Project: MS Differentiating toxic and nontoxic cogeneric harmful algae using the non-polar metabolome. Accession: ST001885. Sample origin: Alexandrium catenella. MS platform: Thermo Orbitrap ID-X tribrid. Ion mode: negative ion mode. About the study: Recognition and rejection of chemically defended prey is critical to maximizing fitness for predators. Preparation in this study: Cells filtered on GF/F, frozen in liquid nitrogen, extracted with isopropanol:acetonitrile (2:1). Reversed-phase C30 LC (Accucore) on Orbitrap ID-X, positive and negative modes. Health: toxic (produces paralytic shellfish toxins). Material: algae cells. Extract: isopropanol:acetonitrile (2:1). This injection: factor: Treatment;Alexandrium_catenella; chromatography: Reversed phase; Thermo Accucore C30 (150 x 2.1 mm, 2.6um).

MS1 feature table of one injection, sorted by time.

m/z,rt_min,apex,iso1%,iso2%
664.440,3.93,9.4e4,-,-
862.626,3.93,8.0e4,63,-
795.527,3.94,3.5e5,29,-
1615.129,3.94,1.3e5,94,61
670.453,3.94,7.5e4,-,-
793.514,3.95,2.0e5,57,-
1560.026,3.95,1.7e5,121,68
469.402,3.95,1.3e5,-,-
811.477,3.96,3.0e5,45,-
765.488,3.96,2.0e5,46,-
788.545,3.96,1.9e5,46,-
851.508,3.96,1.6e5,57,-
756.563,3.96,1.3e5,45,-
929.525,3.96,1.2e5,59,-
1780.146,3.96,1.2e5,118,91
1043.561,3.96,1.1e5,72,-
915.457,3.96,1.0e5,-,-
969.509,3.96,9.1e4,70,-
951.506,3.96,8.1e4,-,-
1123.664,3.97,3.4e5,57,25
687.472,3.97,3.3e5,41,26
1632.071,3.97,2.9e5,109,65
996.658,3.97,1.5e5,84,-
747.501,3.97,1.4e5,-,-
231.932,3.97,1.4e5,-,-
644.489,3.97,1.2e5,61,-
1013.514,3.97,1.1e5,69,-
431.016,3.97,8.0e4,-,-
1077.599,3.97,1.2e5,65,32
933.575,3.97,1.0e5,52,-
1592.076,3.98,9.5e4,107,-
1107.318,3.98,8.4e4,-,-
194.989,3.98,8.2e4,-,-
772.514,3.98,7.7e4,63,-
218.989,3.98,7.4e4,-,-
712.492,3.99,2.8e5,43,25
1239.971,3.99,2.6e5,82,30
669.450,3.99,1.8e5,-,-
811.514,3.99,1.8e5,44,33
769.547,3.99,1.2e5,37,-
226.995,3.99,1.0e5,-,-
864.546,3.99,1.0e5,77,-
786.530,3.99,7.4e4,-,-
750.553,3.99,7.2e4,-,-
597.452,3.99,6.9e4,-,-
486.428,4.00,3.0e5,35,-
159.975,4.00,1.5e5,-,-
981.487,4.00,9.8e4,82,-
784.573,4.00,8.3e4,-,-
964.606,4.00,7.2e4,-,-
883.848,4.01,3.3e5,53,25
889.530,4.01,2.2e5,48,-
911.482,4.01,1.5e5,63,-
765.487,4.01,9.1e4,-,-
909.535,4.01,8.6e4,-,-
914.597,4.01,8.1e4,72,-
649.449,4.02,2.8e5,43,-
1035.627,4.02,1.3e5,63,-
1409.958,4.02,1.3e5,123,69
829.547,4.02,7.4e4,-,-
917.544,4.03,1.6e5,70,-
949.570,4.03,1.3e5,60,-
180.989,4.03,7.0e4,-,-
1025.254,4.04,2.6e5,86,76
889.577,4.04,2.1e5,49,-
839.514,4.04,7.7e4,-,-
699.465,4.05,1.4e5,44,-
969.524,4.05,1.2e5,78,-
811.464,4.05,9.9e4,-,-
1173.762,4.05,8.2e4,100,-
596.489,4.05,7.7e4,-,-
875.562,4.06,1.6e5,44,-
963.603,4.06,1.3e5,-,-
561.419,4.06,9.1e4,-,-
401.005,4.06,7.1e4,-,-
549.527,4.08,1.8e5,49,-
1221.783,4.08,1.6e5,71,-
602.479,4.08,8.8e4,-,-
1603.098,4.08,7.5e4,-,-
700.477,4.09,1.8e5,54,-
796.594,4.09,1.8e5,50,-
929.489,4.09,1.7e5,-,-
1588.036,4.09,3.1e5,90,50
1381.006,4.09,2.5e5,90,42
1013.513,4.09,2.2e5,70,-
797.516,4.09,1.6e5,-,-
579.535,4.09,1.0e5,-,-
1610.017,4.09,1.0e5,75,49
1448.034,4.09,1.0e5,81,-
1041.545,4.09,8.5e4,43,-
1048.504,4.09,7.5e4,94,-
882.559,4.10,2.0e5,48,-
667.526,4.10,1.5e5,49,-
701.500,4.10,7.3e4,-,-
971.503,4.11,3.8e5,77,15
199.805,4.11,3.0e5,-,-
495.454,4.11,2.6e5,32,-
689.487,4.11,2.3e5,34,42
449.007,4.11,9.9e4,-,-
201.802,4.11,9.8e4,-,-
172.830,4.11,9.3e4,-,-
399.009,4.11,8.6e4,-,-
651.531,4.11,8.3e4,-,-
1591.045,4.11,7.8e4,-,-
759.518,4.12,3.4e5,42,-
170.833,4.12,2.6e5,-,-
1151.955,4.12,1.5e5,89,-
168.836,4.12,1.4e5,-,-
995.631,4.12,1.0e5,60,-
930.493,4.12,9.4e4,-,-
367.003,4.12,8.4e4,-,-
1571.054,4.13,2.2e5,121,85
774.500,4.13,2.0e5,-,-
935.554,4.13,1.6e5,54,-
649.479,4.13,1.3e5,-,-
600.440,4.13,1.2e5,-,-
845.467,4.13,1.1e5,65,-
873.537,4.13,8.7e4,-,-
1250.955,4.13,8.2e4,-,-
889.529,4.13,7.8e4,-,-
153.868,4.13,7.7e4,-,-
745.483,4.13,7.4e4,-,-
999.534,4.14,2.6e5,72,25
746.467,4.14,1.8e5,47,-
1251.959,4.14,1.1e5,-,-
173.436,4.14,1.1e5,-,-
721.460,4.14,1.1e5,61,-
817.548,4.14,1.0e5,-,-
385.010,4.14,8.2e4,-,-
664.388,4.14,7.1e4,-,-
889.549,4.15,4.2e5,54,-
776.531,4.15,2.0e5,52,-
1230.982,4.15,1.5e5,88,-
1597.070,4.15,1.3e5,68,58
893.545,4.15,1.2e5,41,-
818.551,4.15,1.1e5,-,-
1342.004,4.15,1.0e5,113,-
1059.592,4.15,1.0e5,96,-
814.524,4.15,1.0e5,-,-
368.999,4.15,8.1e4,-,-
632.450,4.15,7.4e4,-,-
595.022,4.15,7.4e4,-,-
890.525,4.16,4.3e5,56,21
1600.077,4.16,2.1e5,79,49
1125.713,4.16,1.8e5,69,30
812.509,4.16,1.7e5,72,31
887.518,4.16,8.8e4,50,-
714.526,4.16,6.9e4,-,-
936.515,4.17,2.2e5,47,23
958.512,4.17,8.8e4,-,-
418.996,4.17,7.7e4,-,-
483.009,4.18,7.8e4,-,-
728.507,4.19,2.0e5,54,-
665.511,4.19,1.0e5,-,-
764.568,4.21,1.6e5,61,-
915.546,4.21,7.6e4,-,-
961.611,4.21,3.9e5,65,21
838.569,4.21,3.8e5,52,-
861.560,4.21,3.0e5,54,-
583.414,4.21,8.7e4,-,-
551.034,4.21,7.6e4,-,-
537.426,4.21,7.3e4,-,-
908.611,4.22,1.2e5,88,-
924.552,4.22,9.7e4,62,-
1177.766,4.22,8.8e4,49,-
353.004,4.22,8.1e4,-,-
1179.834,4.22,7.7e4,-,-
1024.710,4.22,7.6e4,71,-
401.005,4.22,7.3e4,-,-
724.573,4.23,2.9e5,52,-
800.545,4.23,2.4e5,59,39
946.549,4.23,1.3e5,61,-
792.561,4.23,1.1e5,61,-
300.992,4.23,8.9e4,-,-
906.556,4.23,8.7e4,69,-
547.022,4.23,7.7e4,-,-
620.489,4.24,2.4e5,49,-
813.490,4.24,1.1e5,-,-
1050.520,4.24,9.7e4,-,-
688.477,4.24,9.5e4,44,-
1015.529,4.24,7.2e4,95,-
299.099,4.25,3.9e5,-,-
495.454,4.25,1.9e5,40,-
846.610,4.25,1.8e5,47,-
832.616,4.25,9.6e4,49,-
383.014,4.25,8.2e4,-,-
711.484,4.25,7.9e4,-,-
351.007,4.25,7.8e4,-,-
771.527,4.25,7.5e4,-,-
565.047,4.25,7.2e4,-,-
969.524,4.25,7.0e4,65,-
787.514,4.26,3.1e5,-,-
917.544,4.26,2.5e5,65,19
674.468,4.26,2.4e5,-,-
600.498,4.26,2.2e5,-,-
707.489,4.26,2.1e5,56,-
821.467,4.26,1.9e5,60,-
743.452,4.26,1.9e5,43,-
697.460,4.26,1.1e5,45,-
610.505,4.26,9.1e4,-,-
